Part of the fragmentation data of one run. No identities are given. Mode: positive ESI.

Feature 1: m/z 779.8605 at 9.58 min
99.0824|6
117.0908|5
172.1150|4
175.1310|10
186.1367|4
252.1653|5
264.1870|4
306.2083|5
345.2177|5
389.2636|4
446.7899|4
497.3209|4
518.3271|4
635.3840|4
654.4509|7
678.4762|4
682.4634|4
725.4960|7
737.5026|5
745.4846|8
764.8359|4
775.8595|17
776.1949|6
776.5496|9
777.5567|5
777.8638|6
778.2050|10
779.8608|100

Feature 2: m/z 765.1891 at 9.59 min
81.0367|4
117.0917|6
157.1258|5
218.1100|6
253.8447|6
407.3006|4
431.7754|4
460.8015|6
563.3742|5
607.3903|4
691.4815|5
700.9169|4
716.1465|5
716.4865|7
731.1689|4
734.5530|4
746.1695|5
761.1840|13
761.5368|18
761.6651|5
761.8246|6
761.8686|6
762.1889|4
762.5256|4
762.9996|4
763.5314|8
765.1862|100

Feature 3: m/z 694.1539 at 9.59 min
99.0793|45
108.0854|31
115.0752|70
117.0913|83
137.1085|21
157.1213|38
161.1184|26
175.1335|66
190.9019|23
215.1552|21
247.8314|46
281.8487|31
287.1967|22
291.2197|26
339.8803|23
373.2315|26
380.2460|31
380.7534|31
402.2583|24
467.3076|21
495.3171|30
505.3209|29
547.3677|22
563.3740|31
621.4258|21
668.1206|30
679.4580|26
680.4733|32
690.7864|24
690.9786|24
691.4583|78
691.7221|37
691.7998|73
691.9852|28
692.1204|37
692.4615|100

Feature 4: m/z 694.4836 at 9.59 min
81.0314|30
99.0791|22
101.0972|41
108.0868|34
115.0751|46
117.0905|100
157.1225|39
175.1354|54
219.1649|23
233.1729|47
235.1650|26
247.8325|37
267.1840|49
273.1904|36
291.2130|22
302.2071|39
305.8740|31
331.2263|28
379.2356|33
389.2546|34
409.2651|41
438.2878|35
466.2931|29
467.3048|47
489.3244|34
495.3228|31
496.3298|28
505.3339|22
525.3561|28
547.8715|22
691.4631|90
691.8000|85
692.1255|51
692.4642|59
692.8078|23
692.9589|34

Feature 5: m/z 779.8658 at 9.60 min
101.0937|4
108.0833|5
115.0764|4
117.0965|3
143.1066|4
157.1228|4
221.8902|4
233.1809|3
371.2451|4
383.9258|3
388.2511|3
488.3214|3
495.3161|3
667.4594|5
668.4466|4
716.1401|4
725.4814|4
731.1525|6
775.8533|10
776.2180|4
776.5441|4
776.5837|4
777.5402|4
777.5911|4
777.8746|6
778.2030|9
779.8594|100

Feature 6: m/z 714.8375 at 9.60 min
87.0437|40
101.0956|26
108.0866|44
117.0922|98
157.1207|47
175.1324|57
233.1747|56
234.1788|40
302.2089|36
331.2292|39
447.2970|32
471.3260|26
496.3303|25
505.3349|62
621.4157|31
667.4431|28
679.4650|32
711.1434|67
711.4780|100
711.5252|26
711.8134|59
712.1599|41
712.8251|28
712.9803|27
713.0335|24
714.8350|62

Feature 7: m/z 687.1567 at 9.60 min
87.0403|22
101.0954|24
108.0874|33
117.0920|70
133.0820|35
157.1048|30
166.1284|52
175.1342|44
186.1196|49
195.1485|22
231.1641|22
244.1677|27
291.2206|44
293.8777|33
389.2455|26
445.2954|25
447.2990|31
505.3249|30
514.3590|23
525.3517|33
554.3635|26
665.4576|25
667.4625|91
667.7841|51
668.1199|25
677.4351|27
682.4537|34
683.1395|67
683.4744|97
683.7979|100
684.1348|53
684.4718|28
685.4399|37
685.5048|31

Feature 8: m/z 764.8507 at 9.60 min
99.0780|8
108.0848|10
115.0749|10
117.0905|5
137.1025|5
175.1324|5
233.1713|4
282.2093|5
292.2185|4
311.1978|9
402.2445|4
438.7750|5
447.2927|4
491.3315|5
503.3207|6
551.8818|4
561.3621|6
648.4366|5
687.0963|4
716.1362|9
716.8152|6
745.5060|7
755.4968|4
760.8505|33
761.1776|39
761.5237|24
761.8412|4
762.5005|6
762.5473|5
762.7521|4
763.2095|7
764.8497|100

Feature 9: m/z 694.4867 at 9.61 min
81.0311|47
99.0799|32
101.0954|36
108.0823|26
115.0746|58
117.0910|100
137.1085|31
157.1213|29
175.1355|67
179.1173|27
206.1418|29
219.1617|26
223.8071|28
233.1730|33
244.1692|27
247.8304|46
248.1613|42
262.8425|46
267.1740|39
281.8528|29
291.2146|44
305.8716|29
409.2679|33
409.7665|29
431.2760|40
438.2896|35
489.3228|37
496.3238|28
668.4532|41
690.9998|27
691.1331|29
691.4559|86
691.7900|81
692.1306|99
692.4692|81
692.8029|47

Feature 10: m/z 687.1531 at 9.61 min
81.0311|11
87.0445|27
99.0792|26
108.0877|11
115.0797|19
117.0931|31
137.1089|17
157.1208|21
159.1461|12
175.1315|24
215.1509|19
233.1761|19
244.1653|15
264.1797|11
293.2062|13
329.8781|10
331.2162|16
445.2759|19
449.3072|12
489.3245|11
505.3326|11
510.3332|12
563.3822|17
607.4095|14
621.4225|13
667.7781|19
668.1111|19
668.4617|12
683.1262|34
683.3514|16
683.4689|100
683.7996|19
684.1317|16
685.3494|15
685.4611|38
685.5524|12

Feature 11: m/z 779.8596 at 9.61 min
81.0275|3
87.0422|3
89.0581|3
101.0970|6
117.0903|4
166.1276|6
197.1141|3
213.1076|5
233.1751|5
237.1584|3
276.7051|3
301.1399|3
325.8750|3
445.9629|3
486.3415|3
552.0216|3
608.5505|3
612.3602|3
679.4095|3
701.4920|3
701.7947|3
707.9637|3
731.4891|3
738.5372|3
756.0344|3
760.1741|3
765.5143|3
775.8522|8
776.0453|5
776.2909|3
776.5627|3
777.5562|3
777.8705|6
778.0352|3
778.2002|13
779.8591|100

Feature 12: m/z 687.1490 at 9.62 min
101.0972|54
108.0869|61
117.0909|100
118.0946|27
137.1073|55
159.1393|30
166.1288|48
175.1329|88
186.1274|33
195.1504|33
195.8036|43
206.1409|42
215.1490|35
233.1734|67
255.1532|26
291.2160|38
387.2409|22
389.2427|36
427.2978|33
447.2923|22
563.3706|28
619.4052|25
667.4426|40
667.7909|40
668.1218|37
679.4542|27
683.1408|37
683.4685|64
683.8113|57
684.8182|26
685.4328|78
685.4933|37
685.5642|38

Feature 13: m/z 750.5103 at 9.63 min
81.0314|4
87.0460|3
99.0800|7
115.0790|8
117.0914|5
175.1327|4
176.1370|4
216.1450|4
233.1767|6
244.1602|4
361.2118|3
389.2588|4
576.4295|4
593.3914|3
601.4017|4
730.8282|6
731.4862|4
746.1821|7
746.5062|27
746.8398|5
746.8804|4
747.1818|7
747.3318|5
747.5259|4
747.7108|5
748.5184|8
748.8450|8
750.5099|100

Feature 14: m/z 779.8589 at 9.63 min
81.0231|3
97.0661|3
137.1031|2
154.1111|2
179.0988|3
215.1508|4
219.1479|3
244.1593|4
281.1931|2
292.8807|3
349.9209|2
397.9348|3
421.2487|2
447.2975|3
605.9149|3
633.4178|3
635.4260|3
663.4254|4
693.4596|3
697.9998|2
701.4766|3
716.4897|3
727.1696|3
727.8240|2
730.8233|4
772.5256|3
775.8419|3
777.0370|2
777.5443|3
777.8724|6
778.1888|4
779.8603|100

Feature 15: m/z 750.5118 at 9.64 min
89.0604|3
117.0935|6
147.1027|4
175.1296|5
176.1366|6
197.1154|4
354.9107|4
389.2538|3
395.2552|3
472.8059|3
621.4341|4
652.7451|3
679.4571|4
701.8179|7
716.4717|3
730.8318|4
731.0931|3
735.2681|3
737.5093|4
745.8295|3
746.5064|15
746.8351|14
747.1782|8
747.5421|6
747.8193|5
748.0213|7
748.4280|3
748.5220|4
750.5086|100

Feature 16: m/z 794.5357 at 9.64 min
117.0922|6
186.1281|3
215.1473|4
302.2052|4
316.8817|3
325.2325|4
392.2736|3
467.3155|4
518.3342|3
519.3451|3
563.3837|3
595.9234|3
606.9006|2
627.4169|4
682.4383|3
716.1884|3
735.4943|3
736.5097|3
740.1609|3
740.8044|3
753.4961|3
790.5621|4
791.1744|3
791.2275|3
791.5453|3
791.6017|4
792.2234|2
792.5506|8
792.8924|4
794.5377|100

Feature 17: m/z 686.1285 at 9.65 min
87.0450|5
99.0806|4
101.0982|8
108.0857|4
115.0767|7
117.0932|14
137.1075|7
215.1469|5
233.1811|4
251.1869|5
255.1594|6
273.1839|9
305.8690|5
331.2138|7
447.2937|6
505.3300|6
667.7887|8
682.1188|5
682.4638|100
682.7964|59
682.9615|4
683.1280|30
683.4628|18
686.1311|39

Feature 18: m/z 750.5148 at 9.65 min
89.0614|3
99.0817|4
108.0838|5
117.0928|3
147.1038|3
157.1243|4
166.1266|3
175.1337|4
195.1520|9
197.1156|4
219.1570|3
244.1668|4
273.1941|3
291.2146|4
372.2404|3
428.2855|3
438.2950|3
681.4598|3
701.4689|4
702.4752|4
730.8351|3
738.5189|3
742.5077|3
746.5012|19
746.8419|7
747.5301|7
748.1575|5
748.5079|8
748.8621|8
750.5097|100

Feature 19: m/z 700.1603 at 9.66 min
99.0777|23
108.0856|54
117.0907|30
137.1066|25
157.1248|67
166.1283|34
175.1318|43
208.1358|23
214.1373|24
215.1502|25
233.1772|33
302.2100|28
305.8723|23
371.2416|35
389.2550|47
409.2642|22
447.2851|26
505.3332|27
561.3474|23
621.4257|36
679.4517|30
696.4746|20
696.4986|27
696.8044|64
697.1354|77
697.4797|100
697.8058|37
697.9920|66
698.5245|24
700.1631|22

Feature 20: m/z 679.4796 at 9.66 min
81.0323|23
87.0434|39
97.0632|15
101.0911|17
115.0756|25
117.0903|79
166.1286|16
175.1341|44
215.1425|25
224.1687|21
233.1796|23
244.1661|16
247.1600|17
267.1745|50
285.8487|17
302.7007|15
306.2031|18
387.2368|35
389.2406|15
409.7739|20
410.7719|23
429.2831|17
447.3009|35
466.3014|16
467.8050|33
496.3347|18
503.3128|25
505.3251|19
553.8657|18
621.4127|15
665.4606|17
676.7807|55
677.1187|100
677.4558|80
677.5385|15
677.7938|57

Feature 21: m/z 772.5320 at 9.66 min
101.0953|11
117.0924|21
175.1312|9
209.0968|9
273.1906|8
292.2202|8
324.8963|9
453.2815|9
461.2938|10
493.3067|9
518.3267|8
535.3657|10
641.4419|8
667.4323|8
679.4696|11
701.5078|9
716.1503|100
716.4902|61
716.8203|68
717.0364|8
717.1631|14
717.5040|9
721.5684|11
721.9855|11
725.4835|9
737.5224|9
745.5145|9
769.5093|33
769.7112|8
769.8544|26
770.2003|25
770.5258|26
770.8594|8

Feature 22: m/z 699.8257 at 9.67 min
99.0800|58
115.0772|61
117.0912|79
137.1064|100
157.1227|36
175.1334|44
215.1472|46
233.1731|75
234.8316|33
244.1674|36
267.1701|28
273.1911|36
302.2074|39
331.2200|33
389.2616|33
460.2990|32
503.3164|42
505.3317|32
518.3322|29
607.3963|53
621.4170|44
679.4656|35
680.4655|29
696.4671|35
696.7134|64
696.8022|90
697.1380|45
697.4724|76
697.6980|36
698.0041|65
699.8322|46

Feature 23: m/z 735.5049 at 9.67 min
81.0300|8
99.0854|11
115.0768|6
157.1213|7
229.1421|8
230.1832|6
233.1915|9
271.1480|7
488.8326|7
503.3221|8
539.3363|7
564.3754|7
569.3878|11
570.3392|6
627.9197|7
643.4180|7
682.4585|8
716.1646|16
716.5427|7
731.1572|22
731.4954|100
731.8318|94
732.1613|44
732.5117|20
732.7993|10
733.4924|20
733.8572|10
735.4974|94

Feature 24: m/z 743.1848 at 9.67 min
117.0887|28
157.1217|22
175.1314|22
215.1464|19
227.8124|19
233.1793|26
235.1688|18
273.1763|19
337.1908|18
344.2205|17
389.2570|27
395.2491|20
419.2561|17
446.2810|18
447.2869|18
466.3067|18
495.2927|22
505.3278|18
655.7173|16
681.4644|16
686.1210|18
686.4653|30
686.8044|45
687.1290|50
737.5073|21
739.5075|24
739.8725|18
740.0101|32
740.1616|46
740.4981|100
740.7424|24
740.8286|59
741.0215|21
741.1597|45
741.5172|19
741.5886|15

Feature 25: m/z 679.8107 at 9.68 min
81.0317|17
99.0795|23
108.0844|27
117.0902|63
137.1080|31
157.1262|32
175.1333|68
186.1228|26
227.8110|33
228.8188|19
244.1662|29
247.1627|21
247.8347|32
248.1658|28
267.1769|23
273.1947|18
302.2040|23
331.2102|19
351.2247|17
380.7569|20
409.2721|17
437.2765|23
438.2877|34
438.7989|23
447.2950|41
466.2956|22
467.3101|50
467.8081|29
496.3303|19
496.8305|24
563.3846|30
676.7853|62
677.1196|100
677.4567|75
677.7815|29
678.1163|22

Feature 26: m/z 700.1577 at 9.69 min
87.0458|80
99.0798|56
108.0838|51
117.0905|100
137.1066|42
175.1377|40
186.1241|33
206.1388|44
215.1495|49
233.1758|49
247.8290|35
301.2000|39
331.2059|55
389.2531|38
447.2877|65
460.3049|60
489.3174|35
607.3968|38
696.7170|32
696.7956|43
696.9617|51
697.1273|63
697.4763|71
697.9916|84
700.1651|56

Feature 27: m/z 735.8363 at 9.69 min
81.0309|6
101.0973|6
108.0859|6
115.0797|6
117.0911|19
175.1348|8
233.1790|5
237.1619|5
254.1772|5
273.1941|8
345.2370|4
389.2560|6
569.3745|11
570.3902|5
621.4290|5
700.7744|5
717.1495|5
731.5012|5
731.8264|24
732.1635|14
732.5156|11
732.8318|5
733.1914|5
733.3879|5
733.4929|9
733.8558|8
735.8312|100

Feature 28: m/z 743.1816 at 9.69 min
99.0788|46
103.0801|33
117.0911|98
157.1212|29
175.1310|44
186.1254|37
233.1767|34
253.1669|28
389.2517|28
395.2486|32
405.2480|35
438.7812|31
445.2596|29
446.2868|42
461.2908|29
502.3309|31
504.3280|27
518.3377|28
582.3797|38
679.4676|28
686.4744|29
686.8116|53
687.1317|66
687.4758|66
695.4603|32
725.4893|31
737.4995|45
739.4668|29
739.5612|29
740.1613|96
740.4816|42
740.5046|47
740.8176|100
741.1521|50
741.4945|50
741.5762|31

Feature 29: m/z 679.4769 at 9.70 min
87.0451|30
108.0876|50
115.0745|37
117.0913|76
137.1064|26
156.0946|23
157.0989|27
157.1206|23
175.1308|47
186.1228|23
214.1367|34
215.1481|38
227.8097|56
233.1708|43
247.8323|64
248.1638|63
267.1748|60
273.1765|28
309.2313|25
371.2333|27
380.2459|29
409.2604|41
409.7672|62
437.2836|28
438.2824|81
445.2759|27
467.3097|51
495.3201|36
545.3635|29
553.3634|32
554.3615|39
621.4163|33
676.7898|100
677.1239|75
677.4481|32
677.7936|49

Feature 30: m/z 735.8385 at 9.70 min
81.0294|3
99.0776|4
115.0771|6
175.1336|7
233.1752|7
264.1776|5
327.8961|3
389.2498|4
409.2678|5
525.3574|3
563.3739|4
569.3689|3
674.1518|5
679.4722|3
682.8082|4
692.4639|4
716.4692|4
716.8186|6
717.4979|3
728.1703|3
731.8328|9
732.1689|10
732.5039|4
732.8324|4
733.1517|4
733.8150|6
733.8396|6
734.0259|3
734.1806|6
735.8316|100

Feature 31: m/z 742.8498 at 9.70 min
115.0770|20
195.1038|19
233.1761|43
252.1711|23
301.1727|27
316.2010|20
331.2228|22
387.2452|22
395.2502|22
402.2536|19
408.2574|21
409.7755|23
424.2690|25
438.2857|20
453.2921|28
467.3188|20
475.3029|28
491.3164|21
593.3881|20
607.3866|22
633.4502|24
669.9463|30
686.1293|23
686.4498|27
686.8049|36
687.1292|100
687.4686|64
687.8004|30
709.4644|24
717.1556|23
739.5106|29
740.1602|72
740.5156|82
740.8253|54
741.1686|59

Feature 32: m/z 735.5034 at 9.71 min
99.0784|6
108.0893|6
117.0902|10
137.1093|3
143.1067|3
157.1249|3
166.1281|4
175.1360|6
179.1159|4
195.1514|5
231.1692|3
233.1748|11
247.8367|3
264.1880|4
569.3812|3
677.4510|3
682.1313|5
695.4782|4
716.4896|5
731.1523|3
731.4973|19
731.8327|32
732.1653|13
732.5050|7
732.9880|4
733.0405|5
733.5081|7
733.8420|4
735.4968|100

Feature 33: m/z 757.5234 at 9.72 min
115.0752|13
117.0909|28
157.1222|12
175.1367|15
186.1239|20
195.1524|11
206.1343|13
224.1672|12
233.1711|29
233.8100|13
235.1635|22
257.8434|10
273.1904|11
340.2315|12
389.2512|11
409.2717|13
410.2442|11
447.3011|15
468.2905|11
613.8945|12
619.4017|11
668.1209|12
687.1555|13
701.4747|99
701.7604|12
701.8130|100
702.1454|73
702.4824|17
735.5003|13
753.8162|11
754.5080|12
754.8428|10
755.1731|29
755.5116|26
755.8293|18
757.5165|11

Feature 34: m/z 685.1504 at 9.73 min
108.0856|27
115.0744|23
117.0911|40
175.1320|22
186.1254|19
215.1474|19
244.1655|19
247.8343|27
267.1748|24
287.1918|23
305.8706|38
306.2034|21
389.2477|31
447.2905|49
467.3059|23
505.3336|41
554.8721|25
561.3697|25
563.3759|36
667.4434|23
679.4639|41
682.1245|83
682.1942|43
682.4694|100
682.7972|49
683.1404|39
683.4715|24
683.5508|24
685.1423|27

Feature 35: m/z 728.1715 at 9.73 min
81.0335|21
115.0725|22
175.1300|43
193.1423|18
215.1682|17
228.8135|26
233.1743|32
238.8215|24
247.1525|25
313.2001|18
341.8945|19
389.2521|20
402.7510|21
409.2690|23
433.2713|20
441.2982|19
504.3268|18
505.3334|21
540.3622|40
540.8649|18
611.3981|16
677.4588|19
685.4305|21
686.4540|16
687.1502|18
688.7078|17
701.4776|20
701.8082|16
724.4847|19
725.0079|22
725.0569|19
725.1696|17
725.4895|70
725.8089|100
726.1532|77
726.4911|46

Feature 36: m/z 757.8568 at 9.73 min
81.0314|15
115.0746|18
117.0906|20
235.1556|13
305.2003|11
331.2536|14
389.2473|19
395.2474|16
403.2722|13
417.2643|13
424.2723|11
447.2913|15
453.2883|21
468.3054|21
497.3136|16
504.8263|15
555.3707|13
658.1238|11
701.4836|100
701.8162|75
701.8920|12
702.1429|57
702.4745|35
722.4930|12
735.4973|12
735.8328|12
736.5038|14
737.5211|13
754.1987|16
754.5206|39
754.8440|37
755.1649|12
755.5058|35
755.8307|16
756.0322|12
756.1860|19

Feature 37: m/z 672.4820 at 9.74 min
87.0420|23
99.0803|42
101.0956|28
108.0859|100
115.0744|46
117.0899|35
137.1058|35
157.1230|19
159.1393|16
166.1277|50
175.1307|67
176.1392|15
195.1490|21
195.8097|30
196.1372|22
206.1412|19
215.1481|43
233.1774|35
264.1837|15
273.1828|24
339.2211|17
389.2547|22
447.2894|21
447.3121|20
485.3357|14
505.3390|49
554.3758|14
561.3580|18
563.3777|21
621.4157|39
668.7957|20
668.9780|22
669.1211|18
670.4587|14
670.7079|24
670.9413|24

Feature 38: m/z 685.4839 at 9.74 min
99.0797|48
108.0865|48
115.0754|32
117.0917|28
166.1291|32
175.1333|39
186.1263|35
195.1458|36
215.1475|47
233.1741|40
267.1804|33
291.2162|25
331.2169|36
371.2479|28
389.2500|39
447.2924|29
448.2943|28
505.3254|52
525.3481|33
563.3812|39
621.4184|59
622.4124|39
677.4412|34
679.4633|53
682.1227|35
682.4600|100
682.7946|55
683.1345|27
685.4771|37

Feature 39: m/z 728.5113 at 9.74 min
81.0717|27
99.0833|40
108.0852|35
115.0744|30
117.0897|46
137.1007|33
233.1762|91
247.8302|46
257.8340|32
267.1706|35
306.2076|30
317.2009|27
387.2360|35
408.2610|44
409.2592|36
447.2911|52
467.3087|36
477.3058|32
482.3212|36
505.3332|43
511.3273|40
518.3396|33
634.9532|28
702.4681|30
725.1525|41
725.4828|100
725.5746|36
725.8160|92
725.9651|26
726.1562|87
726.4821|40
726.8278|29
728.5031|53

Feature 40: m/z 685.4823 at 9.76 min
108.0861|64
117.0897|100
137.1039|36
157.1044|44
166.1282|79
175.1309|35
195.8047|43
215.1522|60
233.1721|83
247.8352|36
267.1794|71
313.1956|60
331.2168|37
344.9086|49
389.2504|71
438.2826|73
447.2969|46
563.3799|56
603.4127|41
621.4061|57
677.4482|43
679.4639|72
682.1240|90
682.4716|100
685.4747|50
